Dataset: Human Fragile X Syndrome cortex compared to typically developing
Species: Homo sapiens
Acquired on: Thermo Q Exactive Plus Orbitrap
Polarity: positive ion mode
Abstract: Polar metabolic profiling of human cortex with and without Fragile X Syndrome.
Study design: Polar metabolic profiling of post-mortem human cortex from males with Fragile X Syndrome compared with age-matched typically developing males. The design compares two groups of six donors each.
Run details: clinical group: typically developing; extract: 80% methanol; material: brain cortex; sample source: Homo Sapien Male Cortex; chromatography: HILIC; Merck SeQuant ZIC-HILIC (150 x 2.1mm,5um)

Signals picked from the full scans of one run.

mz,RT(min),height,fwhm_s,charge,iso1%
412.254,2.07,4.2e5,6,-,-
486.292,2.07,3.6e5,9,-,-
103.039,2.07,3.5e5,7,-,-
245.138,2.07,3.1e5,7,-,-
243.134,2.07,2.9e5,16,-,-
434.196,2.07,2.8e5,4,-,-
338.217,2.07,2.4e5,7,-,-
133.086,2.07,2.4e5,29,-,-
183.138,2.07,1.7e5,7,-,-
228.123,2.07,1.3e5,16,-,-
192.160,2.07,1.2e5,13,-,-
385.244,2.07,1.1e5,4,-,-
557.329,2.07,1.0e5,6,-,-
245.149,2.07,1.0e5,7,-,-
415.255,2.07,9.9e4,7,-,-
297.155,2.07,7.2e4,9,-,-
295.165,2.09,2.7e5,26,-,-
126.092,2.09,2.4e5,25,-,-
504.265,2.09,8.0e4,6,-,-
219.080,2.11,3.3e5,26,-,-
520.313,2.11,1.6e5,23,1,33
212.105,2.11,9.4e4,7,-,-
354.213,2.11,8.5e4,28,-,-
460.239,2.11,8.1e4,10,-,-
561.802,2.11,5.9e4,17,-,-
365.182,2.14,2.2e5,15,2,38
206.154,2.14,9.7e4,49,-,-
218.158,2.14,7.0e4,25,-,-
161.060,2.14,5.2e4,12,-,-
111.117,2.14,5.2e4,9,-,-
190.053,2.16,2.1e5,29,-,-
237.123,2.16,2.0e5,33,-,-
300.192,2.16,9.6e4,25,-,-
175.131,2.16,6.3e4,47,-,-
222.116,2.16,5.1e4,29,-,-
304.212,2.16,4.9e4,16,-,-
118.091,2.16,4.8e4,13,-,-
184.061,2.19,2.2e5,17,-,-
186.058,2.19,2.1e5,29,-,-
260.186,2.19,1.8e5,23,-,-
330.202,2.19,1.3e5,35,-,-
154.086,2.19,8.9e4,54,-,-
174.112,2.19,7.9e4,41,-,-
165.112,2.19,6.3e4,15,-,-
126.066,2.19,5.6e4,48,-,-
182.081,2.19,4.3e4,15,-,-
186.124,2.19,3.6e4,16,-,-
217.155,2.21,5.4e5,33,-,-
222.079,2.21,1.9e5,33,-,-
202.053,2.21,9.6e4,49,-,-
235.111,2.21,8.4e4,16,-,-
366.212,2.21,6.2e4,36,-,-
272.185,2.21,5.0e4,36,-,-
160.097,2.21,4.7e4,19,-,-
485.289,2.21,4.5e4,25,-,-
123.041,2.24,1.6e5,41,-,-
212.084,2.24,1.3e5,44,-,-
215.094,2.24,6.0e4,36,-,-
274.176,2.24,5.6e4,25,-,-
193.095,2.24,5.3e4,38,-,-
140.107,2.26,9.0e4,39,-,-
142.123,2.26,7.2e4,64,-,-
118.082,2.26,6.2e4,38,-,-
106.065,2.26,5.7e4,20,-,-
235.080,2.26,5.5e4,42,-,-
229.064,2.28,3.5e5,19,-,-
174.076,2.28,7.5e4,45,-,-
253.216,2.28,5.0e4,59,-,-
99.027,2.28,5.0e4,31,-,-
208.064,2.28,4.0e4,23,-,-
196.133,2.28,3.6e4,12,-,-
138.091,2.31,3.2e5,29,-,-
105.954,2.31,1.7e5,9,-,-
82.066,2.31,4.3e4,42,-,-
164.107,2.31,3.3e4,16,-,-
265.118,2.33,5.4e5,67,1,15
232.191,2.33,2.6e5,75,-,-
74.072,2.33,2.1e5,7,-,-
130.050,2.33,1.6e5,59,-,-
122.097,2.33,1.0e5,55,-,-
146.060,2.33,7.1e4,28,-,-
199.169,2.33,5.5e4,122,-,-
122.060,2.33,5.4e4,32,-,-
118.083,2.33,5.3e4,32,-,-
120.066,2.33,5.2e4,52,-,-
253.128,2.33,4.8e4,20,-,-
314.269,2.33,3.3e4,22,-,-
191.111,2.36,5.1e4,44,-,-
208.133,2.36,4.2e4,22,-,-
278.248,2.36,3.9e4,20,-,-
287.100,2.38,6.0e4,41,-,-
183.149,2.38,5.2e4,39,-,-
222.112,2.38,4.8e4,47,-,-
156.102,2.41,1.1e5,52,-,-
117.074,2.41,3.2e4,9,-,-
150.058,2.43,5.6e5,42,-,-
145.069,2.43,1.2e5,56,-,-
169.097,2.43,1.0e5,41,-,-
212.106,2.43,9.6e4,33,-,-
137.071,2.43,6.5e4,36,-,-
325.143,2.43,3.1e4,15,-,-
190.107,2.45,3.8e5,84,-,-
133.032,2.45,2.2e5,59,-,-
107.071,2.45,8.7e4,146,-,-
214.051,2.45,7.7e4,62,-,-
134.071,2.45,5.8e4,36,-,-
223.096,2.45,5.4e4,48,-,-
134.118,2.45,4.5e4,20,-,-
103.956,2.48,4.9e5,6,-,-
83.061,2.48,4.8e5,19,-,-
105.954,2.48,2.9e5,7,-,-
110.060,2.48,1.8e5,33,-,-
236.027,2.48,9.9e4,12,-,-
229.170,2.48,8.4e4,52,-,-
116.062,2.48,6.1e4,44,-,-
199.217,2.48,3.9e4,23,-,-
389.345,2.48,3.7e4,7,-,-
144.102,2.50,1.6e5,62,-,-
116.053,2.50,1.1e5,55,-,-
146.063,2.53,3.3e5,51,-,-
98.060,2.53,1.9e5,64,-,-
168.123,2.53,1.3e5,29,-,-
237.196,2.53,1.0e5,67,-,-
101.116,2.53,4.4e4,25,-,-
89.060,2.55,2.8e5,51,-,-
137.046,2.55,6.8e4,49,-,-
382.160,2.55,4.5e4,28,-,-
264.268,2.58,2.5e5,9,-,-
124.076,2.58,1.3e5,44,-,-
298.346,2.58,1.1e5,59,-,-
179.118,2.58,5.9e4,35,-,-
140.071,2.58,5.7e4,36,-,-
134.060,2.58,5.4e4,25,-,-
404.142,2.58,4.4e4,16,-,-
201.112,2.58,3.8e4,20,-,-
104.053,2.60,2.8e5,59,-,-
134.081,2.60,3.8e4,15,-,-
220.133,2.62,4.7e4,41,-,-
85.051,2.62,4.4e4,38,-,-
118.069,2.62,3.2e4,15,-,-
558.561,2.65,3.7e5,17,-,-
111.056,2.65,8.7e4,65,-,-
150.055,2.65,5.0e4,41,-,-
225.196,2.65,4.3e4,16,-,-
225.121,2.65,4.2e4,17,-,-
173.074,2.65,4.1e4,9,-,-
181.072,2.67,3.2e5,26,-,-
168.069,2.67,3.0e5,9,-,-
129.066,2.67,5.6e4,42,-,-
198.055,2.67,4.9e4,10,-,-
155.081,2.67,4.6e4,17,-,-
118.123,2.67,4.2e4,9,-,-
221.074,2.67,4.0e4,13,-,-
251.054,2.67,3.1e4,10,-,-
170.118,2.70,1.5e5,44,-,-
206.139,2.70,1.1e5,33,-,-
183.113,2.70,8.6e4,44,-,-
234.185,2.70,4.3e4,30,-,-
186.222,2.70,3.9e4,17,-,-
164.107,2.70,3.9e4,15,-,-
435.167,2.72,3.8e5,6,-,-
191.085,2.72,3.2e5,6,-,-
530.529,2.72,3.1e5,16,1,35
183.186,2.72,2.9e5,20,-,-
200.143,2.72,2.5e5,15,-,-
243.185,2.72,2.5e5,20,-,-
423.131,2.72,2.4e5,6,-,-
131.064,2.72,2.3e5,9,1,16
198.128,2.72,2.2e5,13,-,-
143.118,2.72,2.0e5,15,-,-
437.165,2.72,2.0e5,7,-,-
183.095,2.72,1.9e5,6,-,-
409.271,2.72,1.7e5,15,-,-
559.564,2.72,1.6e5,16,-,-
290.074,2.72,1.5e5,10,-,-
133.076,2.72,1.4e5,32,-,-
182.190,2.72,1.4e5,44,-,-
169.134,2.72,1.4e5,23,-,-
202.123,2.72,1.2e5,12,-,-
172.169,2.72,1.2e5,162,-,-
127.123,2.72,1.1e5,23,-,-
236.027,2.72,1.1e5,15,-,-
101.108,2.72,1.0e5,25,-,-
280.036,2.72,1.0e5,26,-,-
188.107,2.72,1.0e5,42,-,-
393.297,2.72,1.0e5,30,-,-
352.182,2.72,9.9e4,22,-,-
411.094,2.72,8.4e4,13,-,-
197.165,2.72,8.1e4,17,-,-
298.274,2.72,7.5e4,25,-,-
109.076,2.72,7.4e4,133,-,-
112.095,2.72,7.3e4,22,-,-
174.091,2.72,7.2e4,7,-,-
176.020,2.72,6.9e4,16,-,-
550.628,2.72,6.9e4,33,-,-
123.092,2.72,6.5e4,41,-,-
114.055,2.72,6.4e4,57,-,-
130.065,2.72,5.6e4,25,-,-
314.284,2.72,5.4e4,10,-,-
245.165,2.72,5.4e4,22,-,-
458.384,2.72,4.2e4,29,-,-
180.067,2.72,4.2e4,19,-,-
165.102,2.72,3.8e4,23,-,-
298.097,2.75,5.8e4,29,-,-
119.086,2.77,4.9e5,19,-,-
373.321,2.77,9.3e4,129,-,-
548.540,2.77,8.5e4,26,-,-
167.082,2.77,7.5e4,32,-,-
369.428,2.77,6.2e4,25,-,-
205.072,2.77,3.8e4,12,-,-
74.072,2.79,2.9e5,15,-,-
73.077,2.79,1.3e5,26,-,-
99.092,2.79,1.3e5,20,-,-
129.048,2.79,8.9e4,38,-,-
153.139,2.79,7.9e4,23,-,-
211.119,2.79,7.4e4,35,-,-
112.051,2.79,6.5e4,28,-,-
160.097,2.79,4.8e4,32,-,-
76.076,2.79,4.5e4,56,-,-
175.062,2.79,4.5e4,36,-,-
151.087,2.79,4.1e4,42,-,-
140.082,2.79,4.0e4,38,-,-
280.263,2.79,3.5e4,13,-,-
216.157,2.82,2.3e5,20,-,-
214.253,2.82,9.3e4,41,-,-
213.138,2.82,7.1e4,57,-,-
144.927,2.82,6.9e4,36,-,-
128.144,2.82,6.5e4,22,-,-
131.082,2.82,3.5e4,13,-,-
143.081,2.84,9.3e4,30,-,-
338.341,2.84,9.0e4,51,-,-
235.118,2.84,7.5e4,27,-,-
420.331,2.84,5.5e4,109,-,-
224.914,2.87,1.6e5,16,-,-
226.912,2.87,1.5e5,13,-,-
245.070,2.87,1.3e5,26,-,-
117.102,2.87,9.2e4,154,-,-
293.160,2.87,6.5e4,16,-,-
118.091,2.87,5.9e4,28,-,-
286.176,2.87,4.8e4,44,-,-
159.149,2.87,4.3e4,10,-,-
159.157,2.89,8.7e4,146,-,-
120.102,2.89,8.4e4,112,-,-
199.108,2.89,5.7e4,14,-,-
212.164,2.91,6.1e4,10,-,-
171.109,2.91,4.2e4,9,-,-
119.086,2.94,5.0e5,10,-,-
191.164,2.94,9.7e4,45,-,-
383.217,2.94,8.6e4,138,-,-
92.058,2.94,5.0e4,17,-,-
123.099,2.96,2.2e5,16,-,-
79.022,2.96,1.4e5,20,-,-
99.056,2.96,6.7e4,52,-,-
168.069,2.99,4.1e5,10,-,-
123.063,2.99,3.7e5,25,-,-
123.046,2.99,3.3e5,13,-,-
105.954,2.99,2.2e5,7,-,-
78.034,2.99,1.7e5,16,-,-
292.299,2.99,1.5e5,14,-,-
105.045,2.99,1.3e5,22,-,-
279.101,2.99,1.1e5,20,-,-
108.081,2.99,7.4e4,49,-,-
292.165,2.99,5.5e4,13,-,-
354.213,2.99,4.7e4,12,-,-
115.087,3.01,2.5e5,9,-,-
278.038,3.01,2.1e5,6,-,-
368.425,3.01,1.7e5,81,1,25
131.064,3.01,1.6e5,14,-,-
127.123,3.01,1.6e5,4,-,-
264.268,3.01,1.3e5,13,-,-
89.071,3.01,1.1e5,55,-,-
470.420,3.01,9.2e4,13,-,-
204.051,3.01,8.5e4,13,-,-
312.362,3.01,7.6e4,52,-,-
278.247,3.01,7.5e4,10,-,-
423.130,3.01,6.4e4,7,-,-
108.045,3.01,6.2e4,14,-,-
663.452,3.01,6.1e4,83,-,-
167.154,3.01,5.7e4,36,-,-
251.200,3.01,5.3e4,39,-,-
240.232,3.01,3.8e4,10,-,-
172.112,3.03,5.0e5,7,-,-
119.060,3.03,3.6e5,20,-,-
114.128,3.03,3.3e5,9,-,-
284.331,3.03,1.9e5,75,-,-
156.042,3.03,1.8e5,7,-,-
558.561,3.03,1.8e5,16,1,41
191.085,3.03,1.6e5,9,-,-
530.529,3.03,1.6e5,12,1,48
73.077,3.03,1.4e5,6,-,-
444.404,3.03,1.4e5,23,-,-
87.092,3.03,1.0e5,32,-,-
85.077,3.03,1.0e5,39,-,-
131.118,3.03,1.0e5,109,-,-
340.393,3.03,9.2e4,39,-,-
285.334,3.03,7.2e4,35,-,-
180.138,3.03,6.6e4,51,-,-
168.066,3.03,5.8e4,22,-,-
153.091,3.03,5.3e4,13,-,-
101.116,3.03,4.9e4,26,-,-
249.185,3.03,4.7e4,13,-,-
96.045,3.06,4.2e5,24,-,-
202.180,3.06,3.5e5,45,-,-
326.207,3.06,1.5e5,85,-,-
154.050,3.06,1.2e5,23,-,-
206.067,3.06,6.6e4,62,-,-
297.242,3.06,6.3e4,139,-,-
164.082,3.06,6.1e4,14,-,-
145.134,3.06,5.4e4,109,-,-
382.243,3.06,5.2e4,14,-,-
280.263,3.06,4.1e4,22,-,-
100.040,3.06,3.9e4,12,-,-
136.039,3.08,6.2e5,20,-,-
123.068,3.08,3.3e5,16,-,-
79.042,3.08,1.6e5,14,-,-
284.961,3.08,9.1e4,155,-,-
132.089,3.08,8.5e4,165,-,-
217.106,3.08,6.5e4,54,-,-
81.070,3.08,6.0e4,61,-,-
177.041,3.08,5.4e4,36,-,-
193.108,3.08,5.1e4,27,-,-
123.071,3.11,4.3e5,13,-,-
123.065,3.11,2.9e5,22,-,-
220.021,3.11,9.3e4,20,-,-
170.093,3.11,6.7e4,40,-,-
171.109,3.11,5.6e4,7,-,-
103.055,3.11,5.4e4,22,-,-
202.053,3.13,6.5e4,30,-,-
210.112,3.13,5.2e4,23,-,-
85.051,3.13,4.6e4,22,-,-
223.108,3.15,4.7e5,75,-,-
277.118,3.15,1.6e5,33,-,-
259.107,3.15,1.3e5,19,-,-
112.076,3.15,1.2e5,19,-,-
272.185,3.15,4.3e4,23,-,-
229.148,3.15,4.2e4,23,-,-
174.058,3.18,5.2e5,64,-,-
119.086,3.18,5.0e5,12,-,-
247.107,3.18,3.5e5,32,1,17
190.050,3.18,2.8e5,36,-,-
201.102,3.18,8.8e4,22,-,-
120.066,3.18,8.7e4,20,-,-
159.092,3.18,7.6e4,25,-,-
229.097,3.18,5.8e4,22,-,-
153.091,3.18,5.2e4,22,-,-
404.142,3.18,4.4e4,10,-,-
111.117,3.18,3.8e4,7,-,-
130.086,3.20,3.5e5,26,-,-
267.134,3.20,2.1e5,99,-,-
188.070,3.20,1.0e5,27,-,-
167.093,3.20,1.0e5,29,-,-
225.121,3.20,8.6e4,30,-,-
300.191,3.20,8.1e4,25,-,-
118.091,3.20,5.6e4,13,-,-
218.096,3.23,1.2e5,22,-,-
247.173,3.23,8.9e4,48,-,-
199.108,3.23,7.0e4,32,-,-
97.040,3.23,6.3e4,14,-,-
130.065,3.23,6.1e4,12,-,-
175.131,3.23,5.8e4,75,-,-
222.112,3.23,5.5e4,7,-,-
127.050,3.23,3.6e4,9,-,-
103.956,3.25,4.7e5,10,-,-
105.954,3.25,2.2e5,9,-,-
131.016,3.25,1.5e5,26,-,-
148.097,3.25,9.8e4,43,-,-
144.927,3.25,7.6e4,75,-,-
234.133,3.25,3.8e4,13,-,-
229.235,3.25,3.6e4,25,-,-
245.089,3.27,6.8e4,28,-,-
188.129,3.27,6.7e4,126,-,-
251.200,3.27,5.8e4,52,-,-
166.097,3.27,4.5e4,23,-,-
114.128,3.30,3.2e5,6,-,-
74.072,3.30,2.6e5,16,-,-
85.011,3.30,2.0e5,26,-,-
278.038,3.30,1.5e5,9,-,-
99.092,3.30,1.4e5,22,-,-
73.077,3.30,1.3e5,7,-,-
98.072,3.30,1.2e5,9,-,-
150.038,3.30,1.1e5,36,-,-
101.108,3.30,9.0e4,19,-,-
229.170,3.30,8.9e4,31,-,-
128.143,3.30,7.9e4,46,-,-
159.075,3.30,7.1e4,60,-,-
209.107,3.30,5.8e4,20,-,-
143.064,3.30,5.1e4,10,-,-
151.087,3.30,5.0e4,28,-,-
88.113,3.30,4.6e4,12,-,-
140.082,3.30,4.5e4,12,-,-
187.107,3.30,4.2e4,10,-,-
208.133,3.30,3.9e4,9,-,-
205.064,3.32,4.4e5,49,-,-
136.022,3.32,3.8e5,174,-,-
128.954,3.32,1.4e5,67,-,-
192.138,3.32,1.4e5,38,-,-
224.111,3.32,6.4e4,74,-,-
186.222,3.32,5.1e4,7,-,-
153.102,3.32,4.2e4,9,-,-
198.112,3.35,5.7e4,33,-,-
